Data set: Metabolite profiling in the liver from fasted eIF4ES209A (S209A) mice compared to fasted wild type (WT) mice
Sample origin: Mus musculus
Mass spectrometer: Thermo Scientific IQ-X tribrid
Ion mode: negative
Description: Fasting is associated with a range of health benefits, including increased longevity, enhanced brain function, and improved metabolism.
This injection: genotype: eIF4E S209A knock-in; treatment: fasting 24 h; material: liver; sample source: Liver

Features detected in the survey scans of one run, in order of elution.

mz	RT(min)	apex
98.025	7.71	9.4e4
96.009	7.71	6.0e4
83.050	7.71	5.6e4
101.061	7.71	5.6e4
808.171	7.71	4.2e4
222.978	7.71	3.6e4
188.045	7.71	3.4e4
365.136	7.71	3.2e4
100.040	7.71	2.6e4
214.058	7.71	2.1e4
95.025	7.71	2.1e4
252.018	7.71	1.9e4
332.110	7.71	1.6e4
132.041	7.71	1.4e4
321.088	7.71	1.2e4
335.065	7.74	1.3e5
288.109	7.74	2.7e4
341.109	7.74	1.5e4
571.126	7.74	1.0e4
144.067	7.76	1.7e5
774.095	7.76	9.3e4
248.024	7.76	5.4e4
851.166	7.76	2.5e4
927.150	7.76	2.3e4
189.054	7.76	1.9e4
100.077	7.76	1.6e4
258.039	7.76	1.4e4
535.120	7.76	1.3e4
408.012	7.76	1.3e4
662.604	7.76	1.3e4
145.098	7.76	1.0e4
73.567	7.79	5.5e4
168.028	7.79	4.6e4
73.568	7.79	4.2e4
231.062	7.79	3.8e4
147.043	7.79	3.4e4
687.107	7.79	2.9e4
787.117	7.79	2.7e4
247.014	7.79	1.7e4
265.038	7.79	1.4e4
73.678	7.79	1.1e4
165.525	7.79	1.0e4
558.065	7.81	3.2e4
993.657	7.81	2.1e4
315.081	7.81	1.8e4
831.137	7.81	1.8e4
192.043	7.81	1.2e4
141.056	7.84	3.8e4
89.044	7.84	2.3e4
829.138	7.84	1.8e4
285.121	7.84	1.5e4
337.045	7.84	9.9e3
173.057	7.86	1.1e4
232.083	7.89	1.7e5
261.073	7.89	1.5e5
204.051	7.89	1.3e5
225.062	7.89	1.2e5
175.061	7.89	1.2e5
243.062	7.89	7.9e4
267.072	7.89	4.9e4
182.046	7.89	4.8e4
321.130	7.89	4.8e4
317.055	7.89	4.0e4
378.098	7.89	3.5e4
183.971	7.89	3.0e4
375.070	7.89	2.5e4
259.013	7.89	2.5e4
113.061	7.89	2.1e4
245.971	7.89	1.6e4
120.997	7.89	1.3e4
314.065	7.89	1.2e4
97.066	7.89	1.2e4
121.043	7.89	1.1e4
123.902	7.91	1.3e5
261.029	7.91	1.3e5
121.030	7.91	1.3e5
165.040	7.91	8.8e4
316.035	7.91	6.8e4
182.013	7.91	6.3e4
237.125	7.91	6.1e4
140.072	7.91	5.9e4
264.109	7.91	5.9e4
268.050	7.91	5.8e4
247.094	7.91	5.5e4
257.043	7.91	5.5e4
157.051	7.91	5.4e4
265.083	7.91	5.3e4
259.094	7.91	5.3e4
307.103	7.91	4.9e4
305.045	7.91	4.5e4
115.040	7.91	4.4e4
173.046	7.91	4.3e4
215.056	7.91	4.2e4
112.988	7.91	4.1e4
171.006	7.91	4.1e4
224.166	7.91	4.0e4
278.088	7.91	3.5e4
145.014	7.91	3.5e4
163.025	7.91	3.4e4
126.056	7.91	3.2e4
174.017	7.91	3.1e4
450.173	7.91	2.9e4
427.103	7.91	2.8e4
88.988	7.91	2.7e4
239.140	7.91	2.7e4
246.017	7.91	2.6e4
318.120	7.91	2.5e4
184.062	7.91	2.4e4
189.041	7.91	2.3e4
270.029	7.91	2.3e4
238.109	7.91	2.2e4
304.061	7.91	2.0e4
406.002	7.91	2.0e4
260.078	7.91	1.9e4
185.057	7.91	1.8e4
193.018	7.91	1.8e4
322.047	7.91	1.7e4
236.078	7.91	1.7e4
210.911	7.91	1.6e4
355.089	7.91	1.3e4
185.046	7.91	1.3e4
359.121	7.91	1.2e4
217.072	7.91	1.1e4
323.110	7.91	1.1e4
309.171	7.91	1.1e4
199.061	7.91	1.1e4
185.082	7.91	1.1e4
159.030	7.94	1.2e5
281.045	7.94	8.9e4
80.965	7.94	8.3e4
125.900	7.94	6.2e4
431.091	7.94	6.0e4
249.098	7.94	5.5e4
170.997	7.94	5.2e4
116.929	7.94	4.9e4
207.015	7.94	4.8e4
203.056	7.94	4.5e4
173.009	7.94	4.4e4
357.089	7.94	4.4e4
150.995	7.94	3.3e4
100.934	7.94	3.3e4
177.041	7.94	3.2e4
102.020	7.94	3.2e4
348.087	7.94	3.2e4
247.082	7.94	2.6e4
162.041	7.94	2.6e4
115.921	7.94	2.3e4
254.015	7.94	2.3e4
229.072	7.94	2.3e4
134.895	7.94	2.1e4
345.142	7.94	2.1e4
191.056	7.94	2.1e4
194.906	7.94	2.0e4
127.897	7.94	1.9e4
247.040	7.94	1.9e4
186.041	7.94	1.8e4
118.999	7.94	1.7e4
579.064	7.94	1.5e4
72.009	7.94	1.3e4
271.057	7.94	1.1e4
296.114	7.94	1.1e4
306.120	7.94	1.0e4
187.061	7.96	7.3e4
266.034	7.96	6.0e4
132.025	7.96	3.5e4
143.071	7.96	3.3e4
276.109	7.96	3.2e4
89.044	7.96	1.9e4
133.027	7.96	1.7e4
209.013	7.96	1.6e4
469.090	7.96	1.5e4
231.956	7.96	1.1e4
290.088	7.96	1.0e4
114.020	7.99	1.1e5
396.116	7.99	7.5e4
130.051	7.99	6.3e4
272.054	7.99	4.5e4
682.128	7.99	4.2e4
250.003	7.99	3.6e4
324.076	7.99	2.4e4
143.976	7.99	2.1e4
352.126	7.99	1.7e4
154.012	7.99	1.7e4
521.133	7.99	1.5e4
561.112	7.99	1.4e4
116.072	8.01	1.1e5
308.099	8.01	8.4e4
289.104	8.01	6.9e4
154.027	8.01	4.2e4
243.099	8.01	2.8e4
98.061	8.01	2.4e4
96.046	8.01	2.2e4
213.017	8.01	2.0e4
254.034	8.01	1.7e4
187.025	8.01	1.4e4
158.046	8.01	1.2e4
254.698	8.04	1.7e5
265.025	8.04	3.8e4
85.123	8.04	2.8e4
580.122	8.04	2.7e4
